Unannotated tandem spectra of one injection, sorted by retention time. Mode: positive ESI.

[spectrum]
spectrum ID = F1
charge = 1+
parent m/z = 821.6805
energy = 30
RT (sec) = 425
ProductMz | height [%]
108.0549 | 1
160.0864 | 2
176.1173 | 1
184.0743 | 4
228.1495 | 2
244.1809 | 1
245.1528 | 1
261.1825 | 4
296.2117 | 1
297.2177 | 1
313.2151 | 1
329.2459 | 3
379.2950 | 1
381.2817 | 1
397.3089 | 3
423.3278 | 1
449.3398 | 4
465.3717 | 2
533.4318 | 1
547.4498 | 3
559.4512 | 3
585.4649 | 6
615.5145 | 2
667.5519 | 1
683.5718 | 3
751.6444 | 2
803.6683 | 21
821.6800 | 100

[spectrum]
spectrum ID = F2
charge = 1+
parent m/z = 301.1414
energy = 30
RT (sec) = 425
ProductMz | height [%]
106.0652 | 1
301.1427 | 100

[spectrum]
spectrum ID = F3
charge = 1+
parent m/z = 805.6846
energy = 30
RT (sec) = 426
ProductMz | height [%]
89.5168 | 4
89.5238 | 1
201.4109 | 1
787.5879 | 2
805.6880 | 100

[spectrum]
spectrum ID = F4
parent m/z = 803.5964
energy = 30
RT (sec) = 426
ProductMz | height [%]
95.0855 | 1
160.0862 | 2
184.0735 | 1
200.8899 | 1
228.1493 | 1
311.1612 | 2
313.2153 | 1
379.2243 | 11
429.2780 | 1
447.2867 | 9
473.3053 | 1
499.3199 | 7
515.3516 | 6
541.3685 | 3
567.3803 | 7
583.4125 | 4
609.4300 | 3
635.4427 | 7
649.4545 | 1
651.4755 | 2
662.6089 | 6
677.4893 | 2
702.5012 | 1
703.5106 | 4
745.5573 | 2
771.5680 | 2
785.5860 | 37
803.5944 | 100

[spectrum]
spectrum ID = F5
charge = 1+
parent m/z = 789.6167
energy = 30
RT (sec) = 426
ProductMz | height [%]
87.7311 | 3
87.7381 | 1
197.3938 | 1
789.6162 | 100

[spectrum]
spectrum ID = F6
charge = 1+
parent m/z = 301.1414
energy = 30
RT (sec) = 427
ProductMz | height [%]
106.0655 | 1
301.1427 | 100

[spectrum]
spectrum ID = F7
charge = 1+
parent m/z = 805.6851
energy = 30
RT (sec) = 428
ProductMz | height [%]
89.5164 | 4
89.5236 | 1
201.4102 | 1
805.6849 | 100

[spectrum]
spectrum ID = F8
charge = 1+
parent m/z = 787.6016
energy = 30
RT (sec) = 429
ProductMz | height [%]
184.0736 | 1
196.8900 | 1
196.9118 | 1
787.6006 | 100

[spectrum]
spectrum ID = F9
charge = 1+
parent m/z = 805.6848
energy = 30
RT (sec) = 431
ProductMz | height [%]
89.5165 | 4
89.5236 | 1
201.4106 | 1
805.6851 | 100

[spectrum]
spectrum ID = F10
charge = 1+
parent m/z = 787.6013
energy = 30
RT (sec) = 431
ProductMz | height [%]
184.0734 | 1
196.8900 | 1
304.2159 | 1
787.6008 | 100

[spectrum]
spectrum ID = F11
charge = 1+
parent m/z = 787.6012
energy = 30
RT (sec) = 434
ProductMz | height [%]
196.8902 | 1
196.9132 | 1
215.2650 | 1
787.6009 | 100

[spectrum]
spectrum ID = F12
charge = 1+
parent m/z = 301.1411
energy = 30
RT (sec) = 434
ProductMz | height [%]
106.0653 | 1
301.1426 | 100

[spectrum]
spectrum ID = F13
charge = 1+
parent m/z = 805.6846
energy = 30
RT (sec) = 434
ProductMz | height [%]
89.5167 | 4
201.4117 | 1
219.2309 | 1
805.6855 | 100

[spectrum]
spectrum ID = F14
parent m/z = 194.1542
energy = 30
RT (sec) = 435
ProductMz | height [%]
98.0600 | 1
104.0706 | 1
135.0446 | 2
194.1542 | 100

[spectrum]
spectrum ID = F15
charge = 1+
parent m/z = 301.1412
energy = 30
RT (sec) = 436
ProductMz | height [%]
106.0648 | 1
301.1425 | 100

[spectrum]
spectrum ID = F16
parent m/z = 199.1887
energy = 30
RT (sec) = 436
ProductMz | height [%]
74.0965 | 2
199.1890 | 100

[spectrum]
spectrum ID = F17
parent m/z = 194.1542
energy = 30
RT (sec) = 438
ProductMz | height [%]
98.0603 | 1
104.0705 | 2
129.0730 | 1
135.0439 | 3
194.1542 | 100

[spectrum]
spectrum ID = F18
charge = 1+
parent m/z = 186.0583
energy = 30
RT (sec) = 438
ProductMz | height [%]
93.0573 | 1
106.0653 | 6
168.0480 | 2
186.0583 | 100

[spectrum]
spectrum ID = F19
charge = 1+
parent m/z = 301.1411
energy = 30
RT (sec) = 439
ProductMz | height [%]
106.0652 | 1
301.1427 | 100

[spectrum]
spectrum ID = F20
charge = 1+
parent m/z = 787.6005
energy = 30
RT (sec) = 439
ProductMz | height [%]
184.0726 | 1
196.8900 | 1
196.9125 | 1
787.6009 | 100

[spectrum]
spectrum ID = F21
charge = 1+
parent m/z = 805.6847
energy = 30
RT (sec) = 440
ProductMz | height [%]
89.5164 | 3
89.5236 | 1
201.4106 | 1
805.6857 | 100

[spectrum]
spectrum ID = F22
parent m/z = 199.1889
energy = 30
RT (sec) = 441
ProductMz | height [%]
74.0966 | 1
199.1890 | 100

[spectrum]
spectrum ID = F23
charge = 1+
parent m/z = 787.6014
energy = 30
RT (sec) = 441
ProductMz | height [%]
196.8890 | 1
196.9125 | 1
787.6009 | 100

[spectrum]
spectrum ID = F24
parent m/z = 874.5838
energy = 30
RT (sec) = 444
ProductMz | height [%]
81.0700 | 3
95.0855 | 3
262.2528 | 8
263.2589 | 7
280.2639 | 8
281.2676 | 8
298.2738 | 3
299.2771 | 3
460.2220 | 5
461.2255 | 7
462.2320 | 6
463.2361 | 2
533.2547 | 8
534.2584 | 28
535.2610 | 42
536.2640 | 26
593.2734 | 19
594.2776 | 64
595.2814 | 100
596.2852 | 60
676.6509 | 8
692.6568 | 5
693.6593 | 13
694.6627 | 46
710.6669 | 2
711.6694 | 5
712.6729 | 22
874.5835 | 77

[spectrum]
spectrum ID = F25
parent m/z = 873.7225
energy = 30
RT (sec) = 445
ProductMz | height [%]
97.0594 | 1
262.2531 | 5
263.2599 | 2
280.2636 | 4
281.2675 | 3
298.2742 | 2
459.2187 | 3
460.2217 | 7
461.2269 | 8
462.2349 | 4
463.2405 | 2
492.2485 | 2
493.2536 | 2
506.2239 | 1
520.2419 | 3
521.2455 | 2
533.2549 | 18
534.2581 | 50
535.2612 | 40
579.2492 | 1
592.2686 | 6
593.2739 | 43
594.2781 | 100
595.2819 | 77
675.6498 | 3
692.6556 | 2
693.6594 | 17
711.6705 | 8

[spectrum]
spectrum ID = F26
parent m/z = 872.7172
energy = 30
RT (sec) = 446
ProductMz | height [%]
262.2522 | 1
280.2639 | 1
459.2188 | 7
460.2224 | 12
461.2312 | 7
462.2380 | 3
492.2503 | 3
493.2577 | 2
505.2199 | 2
506.2240 | 2
519.2408 | 2
520.2422 | 4
532.2461 | 1
533.2552 | 46
534.2585 | 74
561.2470 | 1
565.2803 | 1
566.2834 | 2
576.2681 | 1
577.2403 | 1
578.2476 | 2
592.2688 | 19
593.2747 | 87
594.2794 | 100
692.6548 | 3
710.6611 | 1

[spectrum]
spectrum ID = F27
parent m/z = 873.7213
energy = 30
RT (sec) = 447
ProductMz | height [%]
97.0594 | 2
97.0676 | 1
459.2189 | 2
460.2220 | 6
461.2280 | 6
462.2356 | 4
463.2355 | 1
492.2493 | 1
493.2553 | 1
519.2379 | 1
520.2416 | 2
521.2452 | 2
533.2551 | 15
534.2583 | 41
535.2615 | 33
566.2881 | 1
592.2693 | 6
593.2739 | 44
594.2784 | 100
595.2822 | 78
693.6601 | 5
711.6714 | 2

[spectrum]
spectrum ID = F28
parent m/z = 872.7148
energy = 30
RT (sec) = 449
ProductMz | height [%]
96.9481 | 2
96.9562 | 1
459.2186 | 5
460.2223 | 9
461.2302 | 4
462.2375 | 2
492.2512 | 2
493.2560 | 1
519.2394 | 2
520.2431 | 3
533.2552 | 34
534.2584 | 52
561.2469 | 1
565.2718 | 1
566.2822 | 2
578.2486 | 1
592.2687 | 17
593.2746 | 84
594.2792 | 100
692.6533 | 2

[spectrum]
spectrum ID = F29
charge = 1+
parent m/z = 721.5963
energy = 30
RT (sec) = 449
ProductMz | height [%]
392.3407 | 1
721.5961 | 100

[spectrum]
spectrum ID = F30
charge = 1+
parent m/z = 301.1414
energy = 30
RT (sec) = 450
ProductMz | height [%]
106.0652 | 1
301.1427 | 100

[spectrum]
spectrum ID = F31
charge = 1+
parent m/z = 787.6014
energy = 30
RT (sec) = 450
ProductMz | height [%]
81.0700 | 1
95.0857 | 1
184.0740 | 1
196.8900 | 1
787.6005 | 100

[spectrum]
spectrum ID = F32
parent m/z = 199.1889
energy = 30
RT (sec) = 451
ProductMz | height [%]
74.0966 | 2
83.0858 | 1
100.0756 | 1
199.1890 | 100

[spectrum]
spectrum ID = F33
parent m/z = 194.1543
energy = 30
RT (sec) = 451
ProductMz | height [%]
98.0602 | 1
104.0708 | 3
129.0732 | 1
135.0444 | 4
194.1542 | 100

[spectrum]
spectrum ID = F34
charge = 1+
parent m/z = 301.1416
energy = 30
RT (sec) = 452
ProductMz | height [%]
106.0655 | 1
301.1427 | 100

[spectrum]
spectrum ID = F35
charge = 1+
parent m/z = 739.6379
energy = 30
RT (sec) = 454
ProductMz | height [%]
81.0699 | 1
138.0552 | 1
184.9003 | 1
206.1188 | 1
219.9859 | 1
739.6368 | 100

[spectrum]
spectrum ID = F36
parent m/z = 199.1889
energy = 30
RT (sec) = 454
ProductMz | height [%]
74.0966 | 1
100.0758 | 1
199.1889 | 100

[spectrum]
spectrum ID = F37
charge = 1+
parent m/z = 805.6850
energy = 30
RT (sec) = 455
ProductMz | height [%]
89.5166 | 4
89.5237 | 1
201.4106 | 1
214.2840 | 1
805.6850 | 100

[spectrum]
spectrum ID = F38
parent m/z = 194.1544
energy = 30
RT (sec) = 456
ProductMz | height [%]
98.0602 | 1
104.0707 | 3
129.0730 | 2
135.0443 | 3
194.1543 | 100

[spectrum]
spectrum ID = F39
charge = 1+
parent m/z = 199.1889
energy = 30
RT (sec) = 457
ProductMz | height [%]
74.0964 | 1
100.0756 | 1
199.1890 | 100

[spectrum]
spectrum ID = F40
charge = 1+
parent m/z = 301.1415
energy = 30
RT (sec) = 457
ProductMz | height [%]
106.0648 | 1
301.1424 | 100

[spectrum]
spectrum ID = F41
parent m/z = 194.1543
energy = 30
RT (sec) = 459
ProductMz | height [%]
98.0601 | 1
104.0707 | 4
129.0732 | 2
135.0444 | 3
194.1542 | 100

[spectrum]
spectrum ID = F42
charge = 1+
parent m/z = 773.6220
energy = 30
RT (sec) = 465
ProductMz | height [%]
85.9540 | 3
85.9608 | 1
184.0742 | 1
239.0960 | 1
773.6217 | 100

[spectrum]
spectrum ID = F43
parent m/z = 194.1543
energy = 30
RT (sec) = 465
ProductMz | height [%]
98.0602 | 1
104.0709 | 3
129.0730 | 1
135.0442 | 3
194.1542 | 100

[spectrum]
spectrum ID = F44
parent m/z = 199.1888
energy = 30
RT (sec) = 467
ProductMz | height [%]
74.0966 | 2
100.0757 | 1
199.1889 | 100

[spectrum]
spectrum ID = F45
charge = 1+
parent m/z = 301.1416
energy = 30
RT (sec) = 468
ProductMz | height [%]
301.1423 | 100

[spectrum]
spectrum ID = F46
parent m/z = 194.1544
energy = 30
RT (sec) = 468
ProductMz | height [%]
98.0601 | 1
104.0709 | 3
129.0728 | 1
135.0444 | 3
194.1543 | 100

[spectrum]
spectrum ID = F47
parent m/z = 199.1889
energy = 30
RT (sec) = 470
ProductMz | height [%]
74.0968 | 1
100.0759 | 1
199.1890 | 100

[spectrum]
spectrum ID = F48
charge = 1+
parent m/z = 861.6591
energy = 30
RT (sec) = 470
ProductMz | height [%]
465.2830 | 4
861.6588 | 100

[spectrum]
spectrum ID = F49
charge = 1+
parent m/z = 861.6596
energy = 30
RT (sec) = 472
ProductMz | height [%]
465.2823 | 4
861.6586 | 100

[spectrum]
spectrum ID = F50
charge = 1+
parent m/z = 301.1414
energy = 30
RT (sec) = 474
ProductMz | height [%]
106.0652 | 1
301.1433 | 100

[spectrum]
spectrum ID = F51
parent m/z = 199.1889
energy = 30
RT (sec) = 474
ProductMz | height [%]
74.0965 | 1
100.0756 | 1
199.1890 | 100

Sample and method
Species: Arabidopsis thaliana
MS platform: Thermo Q Exactive HF hybrid Orbitrap
Sample: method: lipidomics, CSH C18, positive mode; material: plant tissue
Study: Arabidopsis Nit1 knockout metabolomics
Accession: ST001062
